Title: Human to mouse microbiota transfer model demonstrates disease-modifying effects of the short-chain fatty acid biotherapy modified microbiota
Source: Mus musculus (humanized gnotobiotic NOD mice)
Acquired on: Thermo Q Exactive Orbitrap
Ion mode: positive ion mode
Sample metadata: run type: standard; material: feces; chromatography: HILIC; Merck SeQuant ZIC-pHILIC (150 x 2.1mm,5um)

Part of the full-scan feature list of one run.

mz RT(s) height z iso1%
287.0023 440 1.2e5 - -
340.7180 440 1.2e5 - -
216.1598 440 9.5e4 - -
340.0426 441 1.0e5 - -
233.9155 442 1.1e5 - -
274.9361 442 1.0e5 - -
446.8470 442 1.0e5 - -
277.7317 442 1.0e5 - -
192.1207 443 2.0e5 - -
632.8487 443 1.5e5 - -
212.0617 443 1.1e5 - -
610.8669 443 9.3e4 - -
237.0743 444 9.5e4 - -
105.0699 445 5.7e5 1 11
102.1279 445 1.0e5 - -
88.0758 446 2.3e5 - -
135.1003 446 1.9e5 - -
178.1234 446 1.2e5 - -
303.0502 446 1.1e5 - -
226.1596 447 3.8e5 - -
130.0866 447 3.4e5 - -
148.0968 447 3.2e5 - -
194.0581 447 3.1e5 - -
332.2071 447 2.0e5 - -
275.0919 447 2.0e5 - -
374.8584 447 1.1e5 - -
155.1070 447 1.1e5 - -
129.0661 447 9.2e4 - -
216.0953 448 2.2e5 - -
453.4101 449 1.7e5 - -
243.1707 449 9.2e4 - -
105.9539 450 1.2e5 - -
176.0925 450 1.1e5 - -
616.4281 450 1.1e5 - -
140.0710 450 9.2e4 - -
210.0802 450 9.1e4 - -
188.0537 451 1.7e5 - -
141.0914 451 1.2e5 - -
362.0233 451 1.1e5 - -
188.0329 451 9.1e4 - -
